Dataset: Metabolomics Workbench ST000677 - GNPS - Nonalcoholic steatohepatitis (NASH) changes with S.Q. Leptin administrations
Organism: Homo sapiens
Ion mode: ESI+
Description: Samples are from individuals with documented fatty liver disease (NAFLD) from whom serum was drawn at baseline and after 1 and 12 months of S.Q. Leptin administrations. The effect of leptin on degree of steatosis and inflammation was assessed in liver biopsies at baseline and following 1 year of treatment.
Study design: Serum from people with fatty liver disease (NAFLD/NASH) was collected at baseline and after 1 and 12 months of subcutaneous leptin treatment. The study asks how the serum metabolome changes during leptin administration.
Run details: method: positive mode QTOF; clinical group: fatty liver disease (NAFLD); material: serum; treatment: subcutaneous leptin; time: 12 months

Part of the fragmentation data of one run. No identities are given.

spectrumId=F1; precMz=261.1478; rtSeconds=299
  158.994 (100)
  98.977 (94)
  139.999 (33)
  160.036 (33)
  159.025 (27)
  160.000 (22)
  99.977 (22)
  141.040 (21)
  226.155 (19)
  200.969 (18)
//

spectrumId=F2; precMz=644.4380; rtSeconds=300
  627.414 (100)
  644.444 (62)
  105.072 (7)
  507.350 (5)
  608.464 (5)
  106.073 (4)
  507.456 (4)
  506.357 (4)
  626.447 (3)
//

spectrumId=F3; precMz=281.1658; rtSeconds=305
  151.028 (100)
  150.026 (89)
  149.023 (58)
  281.163 (30)
  207.087 (18)
  206.087 (11)
  205.085 (6)
  123.034 (3)
  122.030 (3)
  121.027 (2)
//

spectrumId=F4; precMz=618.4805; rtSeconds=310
  618.487 (100)
  104.108 (3)
  184.070 (2)
  616.536 (2)
//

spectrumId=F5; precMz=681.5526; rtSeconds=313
  681.549 (100)
  622.478 (25)
  621.308 (13)
  498.482 (10)
  509.182 (3)
  468.479 (2)
  565.259 (1)
  565.241 (1)
  492.477 (1)
  474.453 (1)
//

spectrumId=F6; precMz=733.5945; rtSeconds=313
  675.541 (100)
  184.073 (24)
  733.591 (23)
//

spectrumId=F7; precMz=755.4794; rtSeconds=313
  697.516 (100)
  638.449 (31)
  514.458 (13)
  184.070 (8)
  185.075 (3)
//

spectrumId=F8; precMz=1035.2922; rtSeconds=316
  697.523 (100)
  1035.297 (100)
  698.530 (38)
  638.450 (28)
  698.505 (14)
  413.268 (10)
  639.444 (7)
  514.454 (7)
  973.437 (7)
  639.474 (5)
//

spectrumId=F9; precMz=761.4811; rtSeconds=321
  703.560 (100)
  184.073 (22)
  702.553 (17)
  723.540 (13)
  731.516 (10)
  185.074 (8)
  664.464 (6)
  540.468 (4)
  701.993 (4)
  219.171 (3)
//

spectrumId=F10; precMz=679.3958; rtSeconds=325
  679.389 (100)
  184.073 (13)
  59.063 (5)
  621.352 (5)
  185.075 (2)
  340.357 (1)
  677.323 (1)
//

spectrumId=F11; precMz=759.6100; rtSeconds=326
  701.555 (100)
  184.072 (29)
  699.539 (5)
  185.074 (3)
//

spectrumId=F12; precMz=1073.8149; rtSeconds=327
  723.539 (100)
  1073.801 (55)
  724.542 (13)
  664.459 (9)
  723.583 (8)
  664.484 (7)
  540.479 (6)
  643.348 (4)
  1043.563 (3)
  699.551 (2)
//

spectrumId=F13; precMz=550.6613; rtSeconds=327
  550.657 (100)
  490.259 (15)
  533.445 (13)
  59.063 (12)
  351.275 (8)
  239.152 (6)
  490.327 (4)
  301.135 (4)
  533.289 (3)
  365.302 (2)
//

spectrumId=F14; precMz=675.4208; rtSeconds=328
  675.421 (100)
  184.073 (66)
  657.534 (2)
//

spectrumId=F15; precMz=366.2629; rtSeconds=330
  88.113 (100)
  366.263 (23)
  279.094 (4)
  349.341 (3)
//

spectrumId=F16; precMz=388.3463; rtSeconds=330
  371.315 (100)
  129.054 (38)
  371.224 (30)
  358.248 (18)
  111.041 (11)
  241.177 (10)
  101.061 (9)
  147.063 (7)
  259.187 (7)
  371.341 (6)
//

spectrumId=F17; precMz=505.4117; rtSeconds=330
  59.062 (100)
  470.381 (69)
  149.022 (18)
  447.397 (14)
  117.037 (11)
  447.374 (9)
  503.823 (7)
  392.293 (6)
  115.132 (5)
//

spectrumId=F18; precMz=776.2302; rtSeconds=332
  776.232 (100)
  371.101 (36)
  355.070 (32)
  445.119 (22)
  429.086 (20)
  741.193 (17)
  503.105 (15)
  281.050 (13)
  341.017 (12)
  297.081 (6)
//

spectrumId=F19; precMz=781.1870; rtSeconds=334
  184.072 (100)
  781.192 (66)
  185.074 (9)
  125.000 (3)
  374.092 (3)
  358.065 (2)
  450.118 (2)
//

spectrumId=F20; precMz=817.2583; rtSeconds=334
  817.257 (100)
  59.062 (7)
  758.425 (5)
  219.175 (4)
  800.532 (3)
  179.104 (2)
  632.320 (2)
  759.557 (2)
  470.225 (2)
  184.071 (1)
//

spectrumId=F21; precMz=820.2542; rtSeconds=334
  820.253 (100)
  637.475 (54)
  761.463 (40)
  761.494 (14)
  184.070 (9)
  711.553 (8)
  59.063 (8)
  489.237 (6)
  817.947 (5)
  429.230 (4)
//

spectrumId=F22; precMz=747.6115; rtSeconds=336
  689.557 (100)
  747.603 (43)
  184.072 (26)
//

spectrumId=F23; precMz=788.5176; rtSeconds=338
  788.528 (100)
  730.536 (87)
  184.073 (12)
  605.449 (6)
  729.440 (6)
//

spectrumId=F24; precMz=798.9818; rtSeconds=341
  184.073 (100)
  391.280 (34)
  391.299 (15)
  593.453 (10)
  739.471 (8)
  125.004 (7)
  615.484 (6)
  798.986 (5)
  279.160 (5)
//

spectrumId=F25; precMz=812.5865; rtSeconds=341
  754.537 (100)
  812.591 (42)
  184.072 (12)
//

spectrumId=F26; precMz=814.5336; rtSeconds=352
  756.553 (100)
  184.073 (11)
  755.459 (4)
  631.468 (3)
//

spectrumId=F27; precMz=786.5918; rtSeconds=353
  786.588 (100)
  726.556 (15)
  184.073 (13)
  603.495 (2)
  703.574 (2)
  667.477 (2)
  727.481 (2)
  726.616 (1)
  543.499 (1)
  725.530 (1)
//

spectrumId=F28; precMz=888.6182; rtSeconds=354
  830.565 (100)
  628.533 (83)
  627.534 (11)
  184.073 (7)
  341.303 (4)
  342.307 (3)
//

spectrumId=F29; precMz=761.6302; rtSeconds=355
  703.574 (100)
  184.073 (22)
//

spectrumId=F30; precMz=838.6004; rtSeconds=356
  780.552 (100)
  838.608 (20)
  184.073 (10)
//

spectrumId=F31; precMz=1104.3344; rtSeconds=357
  725.552 (100)
  703.571 (99)
  1104.339 (76)
  802.530 (24)
  726.558 (23)
  666.482 (18)
  184.072 (13)
  780.551 (11)
  704.582 (9)
  778.541 (6)
//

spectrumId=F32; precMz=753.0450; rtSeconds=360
  725.556 (100)
  726.553 (45)
  703.576 (40)
  753.040 (37)
  184.073 (27)
  727.566 (17)
  569.448 (15)
  726.594 (14)
  667.478 (12)
  720.464 (9)
//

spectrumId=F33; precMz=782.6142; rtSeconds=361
  184.072 (100)
  780.072 (26)
  520.339 (10)
  125.000 (9)
  185.073 (7)
  502.328 (6)
  184.962 (6)
  184.856 (5)
  86.098 (4)
  599.500 (4)
//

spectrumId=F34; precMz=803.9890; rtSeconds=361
  745.475 (100)
  621.482 (71)
  745.554 (62)
  620.467 (40)
  744.462 (28)
  184.073 (15)
  599.502 (14)
  619.462 (9)
  146.981 (8)
  778.529 (8)
//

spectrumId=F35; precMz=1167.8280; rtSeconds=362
  1167.822 (100)
  725.546 (54)
  804.549 (23)
  828.548 (19)
  726.556 (6)
  666.478 (5)
  751.576 (4)
  802.539 (3)
  829.557 (3)
  745.476 (2)
//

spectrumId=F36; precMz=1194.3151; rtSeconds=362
  1194.321 (100)
  804.552 (59)
  802.531 (22)
  828.552 (19)
  778.534 (16)
  803.536 (5)
  805.555 (5)
  745.473 (5)
  829.552 (3)
  621.486 (3)
//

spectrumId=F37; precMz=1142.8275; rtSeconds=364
  1142.817 (100)
  725.555 (33)
  751.567 (29)
  778.528 (18)
  804.548 (13)
  752.572 (10)
  666.484 (4)
  692.496 (3)
  728.513 (3)
  726.557 (2)
//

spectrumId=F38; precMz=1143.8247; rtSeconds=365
  1143.825 (100)
  725.552 (22)
  752.570 (20)
  751.564 (18)
  726.562 (17)
  778.533 (17)
  779.533 (11)
  804.545 (11)
  805.550 (8)
  728.510 (6)
//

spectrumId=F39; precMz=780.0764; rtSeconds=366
  184.073 (100)
  596.474 (19)
  720.466 (17)
  778.079 (6)
  595.473 (5)
//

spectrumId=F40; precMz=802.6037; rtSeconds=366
  744.551 (100)
  619.470 (29)
  743.463 (28)
  184.073 (14)
  219.173 (4)
//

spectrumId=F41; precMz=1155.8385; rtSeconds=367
  751.572 (100)
  725.558 (35)
  778.536 (27)
  804.534 (21)
  726.552 (12)
  804.562 (11)
  752.562 (10)
  753.596 (8)
  728.521 (8)
  804.596 (7)
//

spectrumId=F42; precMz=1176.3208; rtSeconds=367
  1176.337 (100)
  751.572 (51)
  804.556 (41)
  766.525 (35)
  752.568 (24)
  806.579 (18)
  778.538 (18)
  779.523 (16)
  767.529 (14)
  804.529 (13)
//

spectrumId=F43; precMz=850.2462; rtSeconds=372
  850.244 (100)
  355.068 (28)
  371.100 (23)
  445.118 (15)
  815.208 (13)
  429.086 (13)
  341.016 (7)
  281.051 (7)
  503.106 (5)
  519.139 (3)
//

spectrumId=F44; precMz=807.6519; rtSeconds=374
  184.073 (100)
  185.075 (38)
  804.996 (27)
  125.000 (10)
  184.961 (6)
  497.342 (4)
  86.098 (4)
  496.337 (4)
  624.505 (3)
  551.331 (3)
//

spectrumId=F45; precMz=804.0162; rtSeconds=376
  783.570 (100)
  782.568 (91)
  745.477 (74)
  184.073 (71)
  621.483 (59)
  784.575 (32)
  599.506 (9)
  758.571 (8)
  185.076 (8)
  802.003 (3)
//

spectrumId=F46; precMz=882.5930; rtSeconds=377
  605.547 (100)
  882.597 (36)
  782.570 (14)
  865.577 (13)
  184.073 (3)
//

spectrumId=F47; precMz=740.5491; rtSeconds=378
  740.559 (100)
  599.500 (20)
  184.073 (13)
  681.499 (3)
  557.516 (3)
  681.526 (1)
  723.424 (1)
  680.485 (1)
  125.001 (1)
//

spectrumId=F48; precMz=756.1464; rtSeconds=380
  184.072 (100)
  754.130 (5)
  86.098 (4)
//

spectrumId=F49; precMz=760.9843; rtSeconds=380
  184.073 (100)
  185.076 (42)
  186.077 (19)
  124.999 (6)
  758.147 (5)
  86.097 (2)
//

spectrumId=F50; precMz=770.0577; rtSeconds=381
  580.536 (100)
  758.565 (35)
  759.570 (33)
  581.536 (29)
  184.072 (15)
  579.533 (13)
  721.473 (6)
  770.058 (6)
  752.542 (5)
  597.485 (5)
//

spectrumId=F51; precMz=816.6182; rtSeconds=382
  758.568 (100)
  816.613 (25)
  184.073 (12)
//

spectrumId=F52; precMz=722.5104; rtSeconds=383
  722.520 (100)
  359.258 (22)
  364.262 (13)
  581.491 (8)
  184.072 (8)
  482.263 (2)
  185.075 (2)
  279.269 (1)
  186.076 (1)
  704.489 (1)
//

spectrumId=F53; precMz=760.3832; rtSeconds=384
  184.072 (100)
  185.075 (45)
  186.077 (21)
  758.151 (9)
  124.999 (6)
  86.097 (3)
//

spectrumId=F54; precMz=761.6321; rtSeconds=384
  184.072 (100)
  185.075 (50)
  186.077 (38)
  759.145 (9)
  187.079 (6)
  124.998 (3)
//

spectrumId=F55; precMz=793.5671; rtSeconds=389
  184.073 (100)
  784.582 (86)
  785.588 (74)
  780.555 (21)
  185.077 (13)
  652.528 (9)
  786.584 (4)
  759.581 (3)
//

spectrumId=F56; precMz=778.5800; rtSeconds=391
  637.519 (100)
  579.533 (31)
  184.072 (22)
//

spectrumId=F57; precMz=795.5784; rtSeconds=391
  784.581 (100)
  795.578 (86)
  579.531 (54)
  184.072 (20)
  747.492 (11)
  778.559 (10)
  623.501 (9)
  785.585 (7)
  786.591 (3)
  781.551 (3)
//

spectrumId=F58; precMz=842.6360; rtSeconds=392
  784.583 (100)
  842.631 (26)
  184.072 (11)
//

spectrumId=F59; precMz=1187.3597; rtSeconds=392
  806.561 (100)
  784.586 (62)
  1187.355 (39)
  747.491 (12)
  184.071 (8)
  785.596 (7)
  807.553 (6)
  782.578 (6)
  807.589 (6)
  808.598 (6)
//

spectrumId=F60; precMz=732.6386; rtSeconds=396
  184.073 (100)
  185.076 (31)
  714.596 (10)
  730.274 (5)
  125.000 (4)
//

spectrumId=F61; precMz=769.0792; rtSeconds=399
  184.073 (100)
  627.525 (21)
  185.075 (21)
  753.583 (13)
  186.078 (9)
  731.600 (9)
  626.522 (4)
  125.000 (3)
  628.524 (3)
  527.330 (2)
//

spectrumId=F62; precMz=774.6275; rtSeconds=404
  385.273 (100)
  184.073 (71)
  390.276 (53)
  633.521 (34)
  185.076 (22)
  186.077 (9)
  508.280 (7)
  772.106 (6)
  756.532 (4)
  292.299 (3)
//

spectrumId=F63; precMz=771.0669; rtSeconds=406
  184.073 (100)
  760.583 (31)
  185.077 (25)
  186.078 (11)
  762.591 (7)
  761.578 (6)
  771.058 (4)
  124.999 (4)
  629.539 (4)
  763.587 (3)
//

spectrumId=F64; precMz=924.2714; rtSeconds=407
  924.270 (100)
  355.069 (21)
  371.102 (20)
  429.089 (17)
  445.119 (12)
  889.238 (8)
  341.017 (7)
  503.103 (4)
  281.050 (4)
  519.131 (3)
//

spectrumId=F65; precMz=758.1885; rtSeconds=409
  184.073 (100)
  185.077 (3)
  756.159 (2)
  125.001 (2)
//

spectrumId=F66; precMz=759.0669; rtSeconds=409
  184.073 (100)
  185.076 (9)
  125.000 (4)
//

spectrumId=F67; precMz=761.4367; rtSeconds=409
  184.072 (100)
  185.075 (31)
  759.161 (17)
  125.000 (10)
  184.960 (6)
  497.341 (5)
  86.098 (4)
  184.856 (4)
  496.337 (4)
  578.523 (3)
//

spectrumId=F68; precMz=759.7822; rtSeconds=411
  184.074 (100)
  185.076 (17)
  757.148 (3)
  125.000 (2)
//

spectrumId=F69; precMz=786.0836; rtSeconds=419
  184.072 (100)
  784.092 (25)
  524.370 (8)
  125.000 (8)
  86.098 (3)
  603.534 (3)
  502.330 (3)
  184.961 (3)
  506.357 (2)
//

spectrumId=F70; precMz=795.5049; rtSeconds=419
  786.596 (100)
  184.073 (79)
  787.601 (47)
  185.074 (11)
  654.550 (8)
//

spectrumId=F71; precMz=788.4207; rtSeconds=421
  184.073 (100)
  185.076 (44)
  186.077 (19)
  786.088 (10)
  125.000 (6)
  86.098 (2)
//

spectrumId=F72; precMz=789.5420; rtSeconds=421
  184.073 (100)
  185.076 (46)
  186.078 (33)
  787.088 (8)
  187.080 (5)
  125.000 (3)
//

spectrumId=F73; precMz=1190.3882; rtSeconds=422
  808.577 (100)
  786.601 (67)
  1190.377 (35)
  787.597 (8)
  809.583 (6)
  749.518 (5)
  184.072 (5)
  625.520 (3)
//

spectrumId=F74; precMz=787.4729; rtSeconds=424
  184.072 (100)
  185.075 (35)
  785.090 (20)
  125.000 (9)
  184.962 (5)
  525.373 (5)
  524.368 (4)
  86.097 (4)
  184.856 (3)
  604.535 (3)
//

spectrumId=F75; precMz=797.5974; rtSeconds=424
  184.072 (100)
  786.596 (84)
  749.506 (10)
  185.076 (9)
  656.558 (7)
  625.514 (7)
  787.602 (7)
  795.077 (3)
//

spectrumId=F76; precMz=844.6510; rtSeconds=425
  786.598 (100)
  844.647 (26)
  184.073 (10)
//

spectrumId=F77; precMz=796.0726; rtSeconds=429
  184.073 (100)
  654.553 (32)
  787.601 (16)
  786.612 (9)
  655.555 (9)
  185.078 (8)
  788.598 (5)
  613.513 (3)
  786.574 (3)
  124.999 (3)
//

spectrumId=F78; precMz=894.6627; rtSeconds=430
  836.611 (100)
  894.661 (31)
  184.074 (7)
  811.617 (3)
//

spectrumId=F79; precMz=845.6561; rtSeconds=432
  787.603 (100)
  184.072 (13)
  786.600 (8)
//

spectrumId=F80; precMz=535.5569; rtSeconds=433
  265.271 (100)
  264.268 (94)
  517.516 (27)
  283.283 (13)
  282.279 (13)
  252.269 (9)
  505.514 (8)
  253.271 (8)
  533.829 (4)
  270.281 (2)
//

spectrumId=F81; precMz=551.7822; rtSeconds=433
  534.520 (100)
  264.268 (52)
  282.280 (6)
  252.270 (6)
  516.507 (4)
  504.524 (3)
  516.527 (2)
  270.277 (2)
//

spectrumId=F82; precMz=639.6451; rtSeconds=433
  639.636 (100)
  88.113 (25)
  622.322 (22)
  622.298 (16)
  264.271 (15)
  534.524 (14)
  510.185 (7)
  565.244 (6)
  573.501 (2)
  454.140 (2)
//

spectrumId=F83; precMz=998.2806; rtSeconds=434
  998.285 (100)
  371.101 (14)
  355.070 (13)
  445.120 (11)
  429.088 (11)
  963.251 (9)
  503.108 (6)
  341.018 (4)
  281.052 (3)
  519.138 (2)
//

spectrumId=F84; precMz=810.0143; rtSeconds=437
  184.073 (100)
  750.576 (7)
  626.570 (7)
  807.642 (7)
  750.513 (7)
  785.646 (5)
  784.585 (5)
  626.519 (5)
  185.076 (2)
  125.000 (2)
//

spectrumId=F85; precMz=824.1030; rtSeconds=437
  184.072 (100)
  812.616 (37)
  813.617 (32)
  824.097 (11)
  185.076 (10)
  125.000 (3)
  651.538 (3)
  821.984 (3)
  775.531 (3)
  764.545 (3)
//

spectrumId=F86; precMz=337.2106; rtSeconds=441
  59.063 (100)
  337.210 (56)
  81.070 (3)
  95.088 (2)
//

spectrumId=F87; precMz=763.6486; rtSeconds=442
  184.073 (100)
  185.076 (42)
  761.168 (14)
  125.000 (6)
  511.355 (3)
  86.098 (2)
  510.357 (2)
//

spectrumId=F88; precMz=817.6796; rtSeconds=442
  817.672 (100)
  759.625 (32)
  184.074 (22)
  759.557 (9)
  758.577 (4)
  758.510 (3)
  799.674 (3)
  465.345 (2)
  800.562 (2)
  185.076 (2)
//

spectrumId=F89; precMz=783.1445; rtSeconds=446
  184.073 (100)
  764.647 (33)
  602.575 (18)
  765.634 (11)
  264.264 (8)
  723.494 (7)
  723.546 (6)
  765.671 (6)
  584.578 (5)
  641.574 (5)
//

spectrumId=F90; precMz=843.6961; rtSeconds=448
  785.652 (100)
  184.073 (20)
  812.611 (3)
//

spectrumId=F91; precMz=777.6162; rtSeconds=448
  777.612 (100)
  184.072 (14)
  386.271 (5)
  185.076 (3)
  393.292 (3)
  385.283 (2)
  392.281 (2)
  734.502 (2)
  387.275 (2)
  766.594 (2)
//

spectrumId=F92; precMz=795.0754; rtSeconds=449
  184.073 (100)
  795.078 (75)
  788.615 (35)
  735.520 (20)
  735.542 (15)
  605.543 (14)
  736.526 (6)
  526.330 (6)
  493.354 (5)
  505.335 (4)
//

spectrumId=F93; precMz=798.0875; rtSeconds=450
  184.073 (100)
  788.616 (33)
  789.616 (24)
  185.076 (12)
  784.578 (10)
  785.651 (10)
  785.599 (10)
  790.623 (8)
  656.567 (6)
  124.998 (3)
//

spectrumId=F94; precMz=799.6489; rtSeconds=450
  799.655 (100)
  184.073 (21)
  788.613 (12)
  751.523 (2)
  185.077 (1)
  781.655 (1)
  627.531 (1)
  797.098 (1)
//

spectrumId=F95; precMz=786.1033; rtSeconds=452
  184.073 (100)
  767.639 (4)
  125.000 (3)
//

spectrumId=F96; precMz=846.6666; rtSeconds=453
  788.614 (100)
  184.073 (11)
//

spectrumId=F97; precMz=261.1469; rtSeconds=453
  98.977 (100)
  160.032 (96)
  141.005 (40)
  99.980 (25)
  158.992 (11)
  140.002 (10)
//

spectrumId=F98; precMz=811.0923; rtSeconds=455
  184.072 (100)
  751.521 (58)
  627.529 (45)
  605.548 (18)
  811.097 (12)
  752.530 (8)
  146.981 (7)
  788.616 (6)
  628.525 (5)
  792.663 (4)
//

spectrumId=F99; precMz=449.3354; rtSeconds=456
  449.333 (100)
  59.063 (47)
  419.314 (12)
  222.028 (3)
  419.819 (2)
  84.084 (1)
  222.015 (1)
//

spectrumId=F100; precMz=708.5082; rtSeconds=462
  708.509 (100)
  663.451 (49)
  607.392 (22)
  551.324 (11)
  495.264 (8)
  667.247 (3)
  439.205 (2)
  642.508 (1)
  675.054 (1)
  673.555 (1)
//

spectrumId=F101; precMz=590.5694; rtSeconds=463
  590.567 (100)
  195.122 (14)
  133.087 (3)
  391.344 (3)
  573.392 (2)
  89.059 (2)
  308.296 (2)
  377.331 (2)
  326.301 (2)
  572.513 (1)
//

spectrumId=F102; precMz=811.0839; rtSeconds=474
  751.576 (100)
  792.667 (92)
  627.584 (65)
  630.613 (42)
  264.268 (24)
  612.604 (11)
  184.072 (11)
  750.574 (9)
  626.581 (8)
  648.626 (6)
//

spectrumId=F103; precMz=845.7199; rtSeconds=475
  787.664 (100)
  845.714 (22)
  184.072 (14)
  787.582 (5)
//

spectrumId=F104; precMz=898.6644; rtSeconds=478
  898.663 (100)
  840.651 (12)
  184.072 (6)
  839.580 (5)
  86.097 (1)
  827.687 (1)
  813.676 (1)
  198.086 (1)
  838.652 (1)
  895.769 (1)
//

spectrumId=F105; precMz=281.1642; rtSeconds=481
  151.028 (100)
  150.026 (80)
  149.024 (54)
  207.090 (19)
  281.164 (18)
  206.090 (7)
  205.085 (4)
  122.032 (4)
  121.029 (3)
  123.033 (2)
//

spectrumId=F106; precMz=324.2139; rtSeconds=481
  324.217 (100)
  149.023 (65)
  279.159 (45)
  205.087 (28)
  307.267 (6)
  101.064 (4)
  279.091 (4)
  196.135 (3)
  87.045 (2)
  307.234 (1)
//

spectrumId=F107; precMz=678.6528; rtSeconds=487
  678.651 (100)
  59.062 (10)
  602.586 (4)
  620.607 (2)
  580.535 (1)
  381.307 (1)
  262.258 (1)
  579.596 (1)
  661.431 (1)
  661.452 (1)
//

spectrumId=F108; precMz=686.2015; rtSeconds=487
  686.200 (100)
  391.285 (26)
  431.086 (15)
  279.157 (9)
  341.013 (8)
  343.009 (7)
  430.087 (7)
  149.023 (6)
  429.084 (5)
  357.078 (4)
//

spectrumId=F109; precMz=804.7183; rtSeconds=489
  184.072 (100)
  185.076 (36)
  186.077 (27)
  621.487 (14)
  414.265 (10)
  786.686 (8)
  413.266 (8)
  745.463 (8)
  745.490 (5)
//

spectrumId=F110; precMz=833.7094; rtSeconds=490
  833.701 (100)
  184.073 (12)
  774.560 (4)
  650.585 (3)
  650.522 (2)
  764.606 (2)
  774.524 (2)
  774.626 (2)
  775.616 (1)
  640.603 (1)
//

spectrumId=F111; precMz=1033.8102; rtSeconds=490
  643.522 (100)
  1033.808 (54)
  413.266 (35)
  642.575 (7)
//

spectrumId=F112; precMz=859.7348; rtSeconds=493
  801.681 (100)
  859.732 (25)
  184.072 (13)
//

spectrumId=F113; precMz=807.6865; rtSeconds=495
  807.684 (100)
  748.617 (20)
  184.073 (10)
  624.625 (8)
  748.548 (7)
  624.568 (5)
  748.499 (5)
  624.510 (5)
  185.076 (2)
  790.518 (1)
//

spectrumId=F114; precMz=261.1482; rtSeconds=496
  98.975 (100)
  158.994 (68)
  140.001 (32)
  244.119 (25)
  160.037 (20)
  82.064 (10)
//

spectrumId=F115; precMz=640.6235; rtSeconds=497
  640.619 (100)
  622.610 (32)
  605.543 (11)
  340.292 (5)
  300.289 (4)
  341.298 (4)
  339.285 (3)
  318.295 (2)
  623.561 (2)
  264.264 (2)
//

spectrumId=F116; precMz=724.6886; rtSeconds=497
  724.693 (100)
  664.454 (60)
  608.391 (11)
  552.326 (9)
  59.063 (5)
  663.442 (4)
  551.331 (3)
  496.271 (3)
  666.624 (3)
  88.113 (2)
//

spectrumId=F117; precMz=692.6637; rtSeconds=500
  692.661 (100)
  414.269 (27)
  413.266 (20)
  301.141 (10)
  59.062 (6)
  302.144 (6)
  616.606 (1)
  634.613 (1)
  657.565 (1)
  675.668 (1)
//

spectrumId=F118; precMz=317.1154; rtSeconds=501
  317.115 (100)
  256.962 (11)
  102.095 (7)
  88.112 (3)
//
